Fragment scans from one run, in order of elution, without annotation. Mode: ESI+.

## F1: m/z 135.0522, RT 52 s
106.025 = 29, 110.038 = 35, 114.061 = 31, 115.959 = 12, 116.035 = 33, 117.037 = 33, 120.010 = 28, 135.052 = 100

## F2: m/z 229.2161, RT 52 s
83.001 = 61, 116.072 = 57, 126.101 = 64, 139.115 = 72, 144.067 = 48, 159.139 = 48, 167.112 = 73, 185.163 = 82, 185.990 = 75, 186.950 = 73, 191.182 = 100, 193.912 = 51, 210.187 = 63, 218.015 = 22, 224.868 = 42, 227.076 = 33, 229.216 = 61

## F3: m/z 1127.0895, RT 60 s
146.062 = 35, 188.066 = 100, 189.067 = 76, 203.132 = 14, 205.101 = 74, 206.101 = 35, 249.057 = 47, 250.070 = 25, 445.133 = 38, 566.354 = 32, 652.941 = 45, 686.010 = 45, 726.961 = 40, 784.967 = 31, 789.994 = 23, 790.984 = 27, 810.029 = 19, 829.093 = 18, 849.841 = 22, 850.804 = 34, 860.206 = 40, 862.770 = 39, 884.128 = 20, 920.964 = 24, 922.006 = 83, 922.982 = 21, 923.025 = 22, 923.660 = 14, 924.059 = 21, 929.021 = 25, 943.998 = 21, 944.927 = 32, 959.976 = 21, 960.106 = 29, 974.131 = 36, 1098.283 = 23

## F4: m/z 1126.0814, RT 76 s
175.123 = 29, 181.220 = 22, 188.068 = 100, 205.095 = 78, 249.055 = 17, 487.882 = 24, 500.478 = 13, 501.440 = 21, 576.980 = 20, 592.951 = 18, 629.972 = 23, 652.794 = 19, 657.929 = 20, 677.954 = 28, 812.847 = 22, 875.268 = 21, 884.264 = 17, 892.266 = 20, 907.898 = 12, 921.575 = 14, 922.008 = 31, 922.086 = 23, 922.403 = 29, 923.004 = 20, 923.058 = 24, 924.011 = 20, 942.256 = 18, 982.242 = 25, 982.891 = 16, 998.244 = 25, 1040.981 = 27, 1057.478 = 25, 1060.892 = 16, 1066.032 = 21, 1113.632 = 14, 1117.269 = 17

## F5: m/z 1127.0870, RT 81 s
82.043 = 5, 95.986 = 30, 103.898 = 31, 147.066 = 29, 159.088 = 41, 170.056 = 45, 188.070 = 79, 203.052 = 28, 205.092 = 100, 207.065 = 35, 249.045 = 32, 436.005 = 15, 565.956 = 25, 676.151 = 36, 684.114 = 19, 750.956 = 13, 777.241 = 20, 843.846 = 30, 867.060 = 30, 881.732 = 27, 889.770 = 25, 908.906 = 26, 913.706 = 24, 921.963 = 37, 922.021 = 59, 923.012 = 28, 925.851 = 21, 943.985 = 18, 946.935 = 25, 982.953 = 25, 985.869 = 30, 1068.424 = 25, 1099.431 = 30

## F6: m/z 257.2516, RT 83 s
97.062 = 33, 139.106 = 23, 144.106 = 28, 145.118 = 37, 163.153 = 29, 199.093 = 41, 219.210 = 30, 234.938 = 27, 237.219 = 27, 238.216 = 37, 257.252 = 100

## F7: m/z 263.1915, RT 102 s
105.072 = 100, 125.020 = 80, 132.080 = 96, 181.944 = 52, 188.084 = 83, 198.125 = 98, 200.206 = 65, 201.908 = 67, 204.094 = 80, 205.088 = 57, 226.935 = 74, 233.245 = 22, 245.100 = 59, 261.142 = 78

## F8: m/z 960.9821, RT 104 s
305.911 = 41, 324.162 = 51, 464.728 = 59, 556.827 = 53, 620.035 = 39, 626.295 = 8, 634.546 = 8, 686.772 = 32, 691.071 = 36, 710.820 = 43, 713.965 = 49, 764.736 = 54, 776.343 = 55, 857.034 = 22, 924.108 = 28, 958.031 = 43, 958.991 = 50, 960.978 = 100

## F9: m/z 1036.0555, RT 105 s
584.669 = 35, 713.135 = 19, 761.684 = 19, 786.994 = 20, 924.048 = 18, 929.634 = 25, 942.373 = 28, 943.998 = 100, 944.176 = 17, 944.763 = 14, 944.965 = 20, 945.020 = 14, 945.516 = 16, 949.289 = 19, 987.727 = 21, 990.913 = 27, 1033.642 = 36

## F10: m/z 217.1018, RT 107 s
116.934 = 65, 132.007 = 41, 177.162 = 69, 199.953 = 50, 214.937 = 55, 215.039 = 54, 217.104 = 100

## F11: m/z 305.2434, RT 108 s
115.061 = 97, 173.090 = 76, 177.014 = 61, 205.154 = 71, 212.879 = 42, 213.085 = 50, 220.068 = 100, 239.120 = 37, 265.224 = 100, 285.059 = 45, 289.105 = 52, 303.233 = 53, 305.241 = 44

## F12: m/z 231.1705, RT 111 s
116.072 = 74, 116.902 = 31, 117.078 = 35, 121.105 = 34, 132.098 = 26, 183.111 = 100, 184.117 = 40, 190.963 = 44, 191.979 = 19, 198.044 = 44, 210.152 = 15, 212.107 = 35, 229.121 = 66, 229.156 = 93, 229.215 = 64, 231.173 = 67

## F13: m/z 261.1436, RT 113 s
103.072 = 21, 116.070 = 50, 132.077 = 28, 132.100 = 69, 133.100 = 42, 134.107 = 33, 144.060 = 37, 171.012 = 37, 198.120 = 94, 217.950 = 28, 218.141 = 42, 242.137 = 21, 243.949 = 15, 244.120 = 32, 245.103 = 35, 261.141 = 100

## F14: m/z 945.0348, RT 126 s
358.137 = 92, 388.973 = 47, 433.445 = 92, 444.487 = 96, 487.943 = 85, 502.216 = 49, 504.131 = 75, 551.004 = 55, 591.934 = 55, 605.982 = 70, 617.189 = 60, 639.151 = 49, 644.375 = 45, 651.478 = 11, 757.121 = 70, 762.959 = 45, 775.284 = 64, 790.062 = 83, 830.108 = 57, 833.386 = 87, 850.805 = 100, 865.409 = 32, 885.342 = 36, 887.356 = 75, 897.810 = 75, 901.947 = 64, 916.856 = 26, 926.269 = 21, 927.790 = 51, 928.099 = 28, 929.822 = 28, 930.065 = 19, 933.102 = 36, 941.261 = 30

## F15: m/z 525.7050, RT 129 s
110.073 = 81, 177.038 = 52, 183.105 = 53, 199.067 = 86, 201.032 = 60, 214.118 = 83, 217.075 = 88, 240.084 = 52, 250.259 = 67, 255.726 = 88, 266.064 = 60, 276.111 = 67, 288.209 = 66, 298.101 = 36, 306.851 = 86, 310.134 = 95, 310.190 = 74, 313.272 = 69, 340.128 = 62, 347.130 = 34, 352.192 = 43, 353.186 = 72, 364.181 = 38, 370.130 = 45, 385.120 = 67, 398.975 = 53, 431.206 = 76, 441.307 = 60, 451.682 = 53, 472.448 = 90, 480.249 = 47, 502.211 = 78, 507.210 = 53, 508.493 = 81, 512.175 = 55, 519.911 = 100

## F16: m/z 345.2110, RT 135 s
84.018 = 62, 111.040 = 82, 117.057 = 53, 132.082 = 89, 142.942 = 53, 153.054 = 73, 153.086 = 53, 161.093 = 93, 163.077 = 71, 180.075 = 96, 192.899 = 67, 201.123 = 45, 207.114 = 93, 211.922 = 31, 215.060 = 82, 223.837 = 100, 227.115 = 84, 227.178 = 64, 235.136 = 73, 246.014 = 49, 247.124 = 73, 272.101 = 47, 287.180 = 53, 297.140 = 85, 301.088 = 67, 327.199 = 95, 343.112 = 56, 343.156 = 31, 343.237 = 60

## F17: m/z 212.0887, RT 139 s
95.083 = 30, 97.066 = 34, 107.027 = 32, 110.069 = 33, 111.126 = 45, 112.085 = 32, 113.019 = 28, 123.045 = 29, 127.077 = 31, 136.011 = 14, 137.090 = 28, 148.116 = 18, 154.963 = 25, 155.196 = 22, 177.167 = 27, 181.051 = 19, 185.836 = 31, 189.106 = 32, 189.876 = 24, 192.095 = 39, 192.979 = 35, 196.116 = 37, 196.925 = 39, 197.124 = 40, 210.080 = 31, 210.112 = 43, 210.167 = 25, 212.086 = 100

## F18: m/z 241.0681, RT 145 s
109.102 = 9, 127.102 = 41, 128.829 = 6, 131.105 = 39, 133.012 = 11, 136.073 = 33, 144.106 = 45, 149.091 = 36, 167.105 = 24, 182.051 = 13, 185.004 = 33, 197.131 = 77, 199.065 = 32, 205.182 = 34, 205.202 = 40, 207.171 = 29, 217.143 = 39, 223.206 = 40, 225.116 = 44, 226.908 = 16, 227.133 = 31, 237.946 = 39, 239.092 = 50, 239.127 = 66, 241.069 = 100

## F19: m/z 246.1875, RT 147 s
132.075 = 13, 132.112 = 72, 198.111 = 41, 198.139 = 42, 199.177 = 38, 213.138 = 48, 229.150 = 38, 230.136 = 43, 244.073 = 45, 246.190 = 100

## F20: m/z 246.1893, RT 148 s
81.043 = 13, 92.002 = 34, 109.023 = 6, 121.893 = 29, 130.059 = 47, 132.098 = 41, 133.109 = 26, 157.052 = 46, 160.132 = 44, 167.161 = 20, 195.114 = 50, 198.139 = 39, 199.182 = 83, 200.125 = 37, 200.181 = 55, 227.067 = 47, 227.139 = 44, 228.118 = 39, 229.207 = 54, 244.135 = 47, 246.193 = 100

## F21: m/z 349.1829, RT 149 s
103.056 = 7, 106.072 = 6, 120.080 = 16, 153.054 = 6, 166.003 = 7, 166.082 = 10, 168.045 = 5, 172.136 = 6, 185.071 = 8, 185.128 = 8, 191.065 = 5, 191.087 = 7, 199.141 = 9, 215.138 = 6, 233.169 = 7, 241.159 = 9, 257.087 = 5, 293.177 = 6, 295.095 = 10, 304.826 = 6, 307.092 = 7, 347.127 = 9, 347.227 = 5, 347.264 = 6, 349.183 = 100

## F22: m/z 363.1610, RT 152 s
136.071 = 19, 172.941 = 25, 186.167 = 22, 197.123 = 20, 199.140 = 21, 201.125 = 19, 202.132 = 24, 203.126 = 23, 209.144 = 21, 229.114 = 17, 230.121 = 23, 231.110 = 21, 232.076 = 17, 232.115 = 20, 233.169 = 19, 238.096 = 19, 254.102 = 24, 263.131 = 19, 270.190 = 25, 298.094 = 23, 299.192 = 19, 299.894 = 32, 305.246 = 18, 311.130 = 22, 315.152 = 16, 319.012 = 29, 325.859 = 33, 327.723 = 27, 343.266 = 21, 344.713 = 36, 360.189 = 19, 360.669 = 24, 361.174 = 31, 361.213 = 25, 363.165 = 100

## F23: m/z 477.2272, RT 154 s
108.044 = 17, 130.104 = 18, 145.027 = 29, 158.993 = 35, 221.108 = 20, 223.075 = 24, 241.072 = 19, 261.117 = 30, 263.137 = 22, 267.045 = 21, 346.122 = 19, 363.133 = 24, 372.193 = 35, 387.867 = 22, 393.690 = 35, 397.276 = 28, 401.679 = 35, 419.373 = 20, 421.185 = 19, 427.186 = 24, 434.154 = 23, 437.207 = 30, 443.732 = 29, 463.274 = 24, 467.215 = 30, 470.218 = 21, 471.147 = 27, 471.669 = 22, 474.227 = 19, 475.121 = 27, 475.277 = 30, 475.318 = 22, 477.227 = 100

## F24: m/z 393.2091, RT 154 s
103.053 = 21, 109.063 = 21, 149.004 = 21, 166.087 = 19, 183.116 = 19, 183.798 = 23, 185.167 = 31, 190.048 = 18, 200.071 = 19, 201.128 = 22, 213.159 = 21, 216.082 = 22, 217.102 = 21, 219.139 = 17, 228.121 = 20, 261.123 = 19, 263.147 = 19, 264.139 = 23, 277.160 = 26, 279.165 = 18, 282.076 = 19, 309.171 = 17, 328.209 = 22, 343.196 = 27, 351.957 = 25, 354.174 = 25, 358.163 = 20, 364.025 = 26, 367.680 = 21, 377.209 = 25, 384.141 = 18, 388.157 = 25, 390.195 = 21, 391.123 = 30, 393.209 = 100

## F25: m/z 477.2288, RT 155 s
102.056 = 27, 225.175 = 17, 241.063 = 14, 243.101 = 16, 282.116 = 21, 301.807 = 16, 337.096 = 15, 344.189 = 20, 357.200 = 14, 362.125 = 15, 367.665 = 22, 367.695 = 20, 370.176 = 19, 380.149 = 14, 384.004 = 23, 415.766 = 16, 436.213 = 22, 439.132 = 18, 447.778 = 21, 448.280 = 14, 459.034 = 26, 466.862 = 25, 468.743 = 15, 469.541 = 22, 474.739 = 19, 475.221 = 35, 477.227 = 100

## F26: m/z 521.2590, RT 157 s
156.105 = 31, 201.100 = 29, 235.151 = 18, 242.078 = 21, 245.147 = 21, 277.124 = 20, 280.327 = 23, 282.062 = 21, 299.140 = 24, 304.048 = 20, 304.131 = 20, 310.187 = 23, 346.200 = 18, 356.065 = 20, 391.135 = 23, 406.236 = 32, 453.762 = 34, 473.703 = 25, 480.154 = 27, 480.494 = 22, 486.366 = 20, 498.490 = 20, 503.304 = 25, 515.460 = 26, 515.844 = 35, 516.188 = 26, 518.288 = 40, 518.329 = 23, 518.782 = 67, 519.257 = 23, 519.584 = 22, 521.253 = 100

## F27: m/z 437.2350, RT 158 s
129.098 = 29, 177.085 = 18, 203.098 = 26, 221.088 = 16, 229.150 = 26, 241.073 = 19, 245.054 = 19, 253.136 = 26, 303.133 = 17, 306.190 = 16, 313.078 = 16, 317.226 = 21, 321.209 = 20, 321.323 = 22, 323.174 = 19, 351.013 = 24, 352.162 = 21, 354.103 = 26, 358.133 = 18, 358.231 = 22, 366.224 = 29, 391.128 = 29, 416.124 = 16, 417.192 = 18, 419.223 = 21, 420.222 = 24, 426.229 = 22, 432.162 = 22, 433.015 = 34, 434.197 = 27, 434.876 = 27, 435.026 = 29, 435.200 = 24, 435.241 = 27, 435.271 = 23, 437.236 = 100

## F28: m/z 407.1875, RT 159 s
86.105 = 28, 120.082 = 16, 186.118 = 24, 202.902 = 22, 214.156 = 20, 222.042 = 16, 229.117 = 21, 233.135 = 19, 239.148 = 20, 240.131 = 20, 241.069 = 16, 244.169 = 24, 245.035 = 27, 245.175 = 16, 254.124 = 19, 277.167 = 25, 278.162 = 19, 280.130 = 17, 288.138 = 15, 293.095 = 18, 324.162 = 21, 338.050 = 23, 345.157 = 17, 391.163 = 21, 395.149 = 24, 395.905 = 23, 403.185 = 28, 404.189 = 48, 404.216 = 21, 404.677 = 19, 405.206 = 42, 407.189 = 100

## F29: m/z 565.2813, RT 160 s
169.102 = 32, 187.034 = 27, 199.157 = 49, 201.047 = 28, 239.108 = 31, 261.050 = 32, 297.006 = 38, 303.885 = 28, 330.156 = 28, 331.184 = 31, 340.690 = 40, 349.270 = 36, 358.823 = 44, 376.166 = 36, 404.185 = 33, 420.152 = 33, 430.686 = 38, 443.070 = 43, 448.744 = 44, 461.721 = 32, 465.264 = 26, 467.232 = 30, 481.245 = 44, 490.241 = 26, 499.277 = 38, 507.488 = 43, 539.202 = 28, 547.352 = 40, 561.972 = 42, 563.639 = 47, 563.709 = 62, 565.279 = 100, 565.288 = 70

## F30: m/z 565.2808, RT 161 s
181.134 = 14, 203.052 = 16, 219.142 = 20, 225.158 = 21, 232.995 = 14, 248.085 = 14, 252.092 = 14, 260.092 = 15, 269.075 = 19, 274.071 = 15, 282.116 = 16, 307.113 = 21, 330.167 = 15, 335.143 = 20, 343.148 = 16, 389.181 = 14, 390.171 = 14, 397.280 = 15, 402.474 = 19, 416.026 = 14, 447.719 = 26, 450.224 = 14, 455.247 = 16, 472.145 = 21, 478.167 = 14, 479.160 = 19, 489.897 = 23, 529.627 = 14, 537.945 = 22, 560.307 = 19, 561.710 = 20, 562.061 = 17, 562.211 = 19, 562.750 = 13, 563.742 = 14, 565.282 = 100

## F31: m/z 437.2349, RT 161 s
126.068 = 12, 181.043 = 19, 215.137 = 16, 227.127 = 15, 249.086 = 14, 256.175 = 15, 260.092 = 12, 270.144 = 23, 279.168 = 14, 299.212 = 18, 303.171 = 15, 318.120 = 15, 341.256 = 15, 348.875 = 17, 352.196 = 15, 401.735 = 23, 409.040 = 25, 424.221 = 19, 427.240 = 26, 434.206 = 13, 435.249 = 21, 435.719 = 20, 437.234 = 100

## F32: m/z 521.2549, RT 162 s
159.061 = 15, 230.161 = 16, 241.100 = 13, 273.155 = 13, 274.219 = 11, 293.177 = 11, 304.069 = 11, 358.178 = 12, 380.083 = 13, 395.473 = 11, 397.665 = 13, 419.215 = 17, 420.181 = 16, 451.873 = 14, 457.045 = 11, 457.901 = 20, 460.270 = 12, 473.054 = 13, 477.240 = 12, 478.122 = 14, 480.476 = 12, 498.494 = 30, 502.189 = 11, 504.238 = 12, 514.231 = 14, 514.990 = 13, 518.301 = 14, 521.258 = 100

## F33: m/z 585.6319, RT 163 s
126.056 = 31, 129.100 = 24, 135.918 = 25, 155.015 = 28, 169.094 = 24, 198.136 = 31, 199.140 = 42, 248.057 = 35, 251.192 = 23, 309.178 = 35, 321.188 = 23, 327.222 = 30, 346.119 = 26, 352.016 = 31, 373.158 = 27, 393.220 = 24, 406.176 = 28, 408.288 = 29, 420.173 = 37, 455.995 = 28, 463.218 = 23, 498.797 = 27, 504.225 = 40, 542.882 = 31, 550.957 = 28, 567.330 = 27, 570.539 = 25, 579.622 = 57, 579.991 = 24, 583.288 = 26, 585.637 = 100

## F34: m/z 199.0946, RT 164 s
135.119 = 23, 140.962 = 51, 145.915 = 20, 149.113 = 28, 153.959 = 30, 157.014 = 36, 159.968 = 13, 174.968 = 43, 188.029 = 31, 197.081 = 41, 199.098 = 100

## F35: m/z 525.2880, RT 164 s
105.039 = 25, 185.088 = 21, 194.109 = 25, 221.049 = 36, 237.915 = 25, 246.148 = 23, 270.161 = 19, 275.182 = 30, 290.084 = 28, 293.153 = 20, 298.879 = 23, 301.213 = 18, 313.350 = 30, 326.222 = 30, 342.234 = 29, 369.951 = 24, 402.179 = 20, 443.204 = 24, 483.277 = 32, 484.516 = 25, 491.975 = 33, 492.063 = 36, 495.238 = 36, 498.979 = 26, 502.961 = 28, 522.254 = 100, 522.311 = 25, 522.957 = 23, 523.279 = 56, 523.453 = 18, 523.626 = 30, 523.779 = 18, 525.291 = 60

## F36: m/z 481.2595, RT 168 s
84.874 = 12, 120.080 = 11, 201.080 = 11, 234.115 = 9, 249.158 = 9, 253.151 = 10, 261.272 = 9, 267.169 = 13, 276.154 = 15, 279.173 = 11, 281.124 = 12, 283.103 = 10, 285.281 = 10, 306.141 = 12, 307.131 = 10, 308.112 = 10, 313.022 = 10, 326.208 = 10, 343.871 = 11, 368.165 = 9, 369.097 = 15, 371.184 = 11, 381.874 = 10, 424.259 = 10, 433.980 = 10, 443.238 = 11, 447.733 = 10, 461.169 = 9, 472.267 = 11, 478.225 = 12, 478.285 = 19, 478.994 = 18, 479.242 = 18, 481.260 = 100

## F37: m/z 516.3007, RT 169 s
125.073 = 28, 138.066 = 23, 155.065 = 21, 181.038 = 22, 197.087 = 19, 229.123 = 19, 231.058 = 20, 241.057 = 22, 253.031 = 22, 257.953 = 24, 269.105 = 20, 297.240 = 19, 305.160 = 23, 312.128 = 22, 337.173 = 18, 341.109 = 21, 379.742 = 18, 396.773 = 17, 422.747 = 31, 446.024 = 19, 458.736 = 18, 459.231 = 23, 464.247 = 26, 465.543 = 29, 481.795 = 22, 482.258 = 38, 488.705 = 21, 498.339 = 17, 499.275 = 100, 500.193 = 18, 500.276 = 27, 510.286 = 32, 513.898 = 22, 514.281 = 32, 514.507 = 29, 516.305 = 77

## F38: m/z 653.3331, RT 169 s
120.065 = 18, 252.127 = 13, 267.127 = 14, 271.045 = 17, 303.098 = 13, 369.223 = 12, 413.254 = 14, 415.174 = 12, 421.096 = 13, 424.291 = 13, 428.216 = 13, 429.085 = 13, 470.668 = 14, 509.158 = 13, 517.505 = 17, 542.094 = 12, 551.252 = 13, 556.179 = 14, 557.301 = 17, 578.621 = 14, 590.028 = 16, 608.282 = 19, 617.575 = 18, 622.685 = 18, 623.843 = 14, 626.590 = 18, 629.607 = 19, 631.531 = 20, 636.950 = 19, 644.764 = 16, 644.860 = 16, 650.310 = 12, 651.243 = 14, 651.366 = 16, 651.813 = 16, 653.336 = 100

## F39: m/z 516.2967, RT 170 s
111.042 = 40, 135.957 = 28, 159.089 = 26, 160.985 = 32, 167.043 = 37, 175.102 = 32, 189.873 = 32, 203.061 = 25, 203.120 = 32, 229.120 = 27, 239.120 = 26, 250.074 = 36, 257.157 = 27, 269.128 = 26, 297.188 = 25, 299.120 = 24, 329.137 = 34, 349.178 = 25, 380.223 = 29, 394.089 = 37, 402.742 = 29, 438.128 = 31, 456.135 = 32, 475.221 = 38, 499.270 = 100, 500.296 = 38, 501.307 = 24, 503.307 = 28, 504.306 = 24, 507.672 = 35, 509.787 = 24, 513.785 = 38, 513.925 = 29, 514.503 = 55

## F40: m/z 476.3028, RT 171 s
110.077 = 37, 130.932 = 34, 133.084 = 26, 157.099 = 26, 174.082 = 29, 176.094 = 27, 177.017 = 28, 187.083 = 22, 202.084 = 23, 208.126 = 31, 213.051 = 29, 213.125 = 29, 219.157 = 26, 221.138 = 53, 222.828 = 30, 241.076 = 31, 257.138 = 24, 259.076 = 25, 266.149 = 29, 280.160 = 26, 307.183 = 26, 388.126 = 23, 421.700 = 23, 422.174 = 27, 422.759 = 39, 430.913 = 38, 431.231 = 29, 432.385 = 40, 435.038 = 38, 459.280 = 81, 464.016 = 30, 465.028 = 29, 468.472 = 38, 472.738 = 29, 474.163 = 27, 476.301 = 100

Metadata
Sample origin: Homo sapiens
Mass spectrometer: maXis
Preparation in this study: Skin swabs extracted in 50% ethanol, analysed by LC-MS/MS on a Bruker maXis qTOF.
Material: facial skin swab
Time: day 6
Title: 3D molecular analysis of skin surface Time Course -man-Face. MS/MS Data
